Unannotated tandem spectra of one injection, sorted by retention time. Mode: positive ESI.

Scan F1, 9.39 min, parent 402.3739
402.3711 (100) 109.0987 (12) 105.0674 (11) 128.0542 (9) 201.1645 (8) 369.3522 (8) 162.1260 (7) 261.2579 (6) 255.2264 (6) 399.2922 (6)

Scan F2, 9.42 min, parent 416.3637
416.3630 (100) 151.0726 (43) 150.0646 (11) 191.1051 (9) 152.0786 (8) 414.3769 (4) 165.0911 (3) 205.1165 (3) 177.0905 (2) 164.0779 (2)

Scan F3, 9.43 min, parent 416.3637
416.3638 (100) 151.0732 (56) 150.0653 (11) 191.1039 (9) 152.0783 (9) 177.0891 (4) 205.1196 (4) 123.0792 (4) 163.0708 (2) 206.1264 (2)

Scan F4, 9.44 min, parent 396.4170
396.4201 (100) 172.1683 (8) 160.0828 (8) 84.0874 (7) 175.1142 (6) 111.1132 (6) 123.0797 (6) 126.1249 (5) 284.2872 (5) 151.0298 (5)

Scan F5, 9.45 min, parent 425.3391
385.3461 (100) 386.3561 (14) 109.0643 (11) 97.0619 (10) 165.0847 (6) 135.1097 (4) 147.1180 (4) 123.0780 (4) 191.1518 (4) 133.0971 (3)

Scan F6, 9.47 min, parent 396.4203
396.4197 (100) 394.2175 (6) 159.1223 (4) 101.0906 (3) 144.0879 (3) 271.1163 (3) 145.1424 (3) 151.0124 (3) 175.1095 (3) 394.3556 (3)

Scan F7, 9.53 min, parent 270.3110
270.3136 (100) 230.1395 (15) 183.8612 (8) 216.1068 (8) 99.1128 (6) 107.0573 (5) 187.0978 (5) 254.2494 (4)

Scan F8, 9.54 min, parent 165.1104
124.0847 (100) 165.1118 (41) 83.0582 (15) 148.1125 (7) 149.0728 (7) 163.0927 (7) 123.0896 (5)

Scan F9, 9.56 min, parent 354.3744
354.3710 (100) 284.2926 (9) 337.3635 (8) 336.3156 (7) 293.1685 (7) 201.1711 (7) 90.9748 (6) 241.1846 (6) 247.1671 (5) 111.0806 (5)

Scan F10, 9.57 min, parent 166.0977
124.0846 (100) 148.0804 (11) 150.0593 (7) 125.1006 (4)

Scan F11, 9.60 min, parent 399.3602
399.3622 (100) 109.0631 (20) 123.0774 (15) 97.0652 (12) 313.3030 (6) 159.1190 (5) 311.2637 (5) 239.1798 (5) 110.0686 (4) 397.3807 (4)

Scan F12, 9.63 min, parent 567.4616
567.4582 (100) 552.5379 (20) 284.2924 (18) 310.3163 (13) 178.0850 (10) 150.0884 (7) 225.1636 (6) 299.3015 (6) 564.5526 (6) 266.2822 (5)

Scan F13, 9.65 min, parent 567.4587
567.4607 (100) 552.5367 (25) 564.4388 (11) 132.0791 (10) 565.5665 (9) 534.5338 (8) 553.5377 (6) 311.3128 (6) 282.2731 (6) 310.3214 (6)

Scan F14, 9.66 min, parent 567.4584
567.4644 (100) 552.5320 (52) 266.2796 (37) 284.2953 (30) 283.2787 (20) 178.0826 (16) 298.3088 (13) 534.5334 (13) 282.2678 (11) 564.4226 (10)

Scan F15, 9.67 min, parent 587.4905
255.2277 (100) 227.1989 (81) 199.1691 (26) 256.2337 (22) 283.2583 (16) 228.2006 (12) 278.0336 (10) 257.2393 (9) 284.2629 (9) 215.1764 (9)

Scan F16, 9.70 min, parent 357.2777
357.2780 (100) 175.1442 (14) 159.1131 (13) 147.1174 (13) 177.1255 (12) 233.1628 (12) 181.1002 (10) 191.1689 (9) 220.1656 (8) 141.0904 (8)

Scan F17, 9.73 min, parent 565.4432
565.4445 (100) 395.3885 (4) 326.2690 (4) 282.2771 (3) 563.3685 (3) 121.0936 (3) 344.2804 (3) 532.5030 (2) 536.7321 (2) 262.2188 (2)

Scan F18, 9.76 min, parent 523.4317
523.4324 (100) 508.5096 (10) 256.2642 (7) 95.0700 (6) 101.0684 (6) 521.4251 (5) 520.4055 (5) 87.0469 (5) 255.1273 (4) 454.4441 (4)

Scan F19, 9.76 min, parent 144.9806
121.9640 (100) 131.9597 (17) 144.9783 (14) 104.0465 (9) 122.1389 (4) 129.0238 (3)

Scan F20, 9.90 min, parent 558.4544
558.4530 (100) 555.4362 (15) 292.1530 (15) 203.0312 (12) 125.0724 (9) 124.0852 (8) 556.3450 (8) 124.0367 (8) 233.1402 (8) 195.1378 (7)

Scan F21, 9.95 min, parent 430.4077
430.4037 (100) 149.1318 (17) 311.1817 (10) 135.1158 (8) 149.0890 (8) 378.0846 (7) 165.0901 (6) 428.1560 (6) 428.4292 (6) 119.0831 (6)

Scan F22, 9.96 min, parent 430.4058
430.4046 (100) 147.1171 (7) 165.0879 (6) 97.1014 (4) 161.1354 (4) 167.0670 (4) 428.3113 (4) 151.0767 (4) 125.1342 (3) 149.1332 (3)

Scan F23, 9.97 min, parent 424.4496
424.4506 (100) 102.0887 (6) 422.3734 (6) 239.1470 (6) 257.2638 (6) 200.2009 (6) 175.1064 (5) 380.3849 (5) 384.9721 (5) 112.0719 (5)

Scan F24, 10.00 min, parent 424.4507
424.4507 (100) 256.2644 (14) 244.0416 (6) 200.1860 (5) 381.2091 (5) 422.3712 (5) 200.2060 (4) 165.0906 (3) 422.0753 (3)

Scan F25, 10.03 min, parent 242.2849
242.2842 (100) 185.1055 (11) 85.0988 (9) 223.1030 (7) 227.1355 (6) 199.2258 (5)

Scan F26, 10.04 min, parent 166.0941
166.0953 (100) 124.0854 (31) 149.0864 (6) 126.1287 (4) 108.0766 (4) 148.0840 (4) 123.0973 (4) 123.0785 (3) 125.0830 (3) 148.0326 (3)

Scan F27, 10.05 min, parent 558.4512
558.4512 (100) 556.4717 (14) 515.3224 (11) 292.1496 (10) 512.4481 (10) 130.0830 (8) 215.1040 (8) 124.0899 (7) 140.0793 (7) 516.3400 (7)

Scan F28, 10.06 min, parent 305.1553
305.1560 (100) 158.9727 (14) 275.0352 (6) 303.1022 (6) 160.9711 (5) 91.0543 (5) 189.9989 (4) 262.1495 (4) 213.2351 (4)

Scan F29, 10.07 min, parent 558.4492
558.4508 (100) 176.0779 (9) 178.0895 (9) 191.1084 (6) 205.1203 (6) 556.4576 (5) 513.3767 (5) 512.4466 (5) 541.1807 (5) 135.1144 (4)

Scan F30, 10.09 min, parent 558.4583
558.4573 (100) 512.4443 (18) 165.0922 (17) 556.4859 (14) 144.1014 (12) 556.3851 (12) 382.3783 (10) 124.0879 (10) 203.1145 (9) 126.0361 (9)

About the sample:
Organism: Homo sapiens
MS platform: maXis
Study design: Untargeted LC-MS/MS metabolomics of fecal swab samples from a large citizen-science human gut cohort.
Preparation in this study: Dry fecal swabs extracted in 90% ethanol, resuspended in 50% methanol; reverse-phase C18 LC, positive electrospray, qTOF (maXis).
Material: feces
Extract: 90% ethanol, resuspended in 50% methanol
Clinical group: unhealthy (not otherwise specified)
Study: AmericanGut3K dataset
Accession: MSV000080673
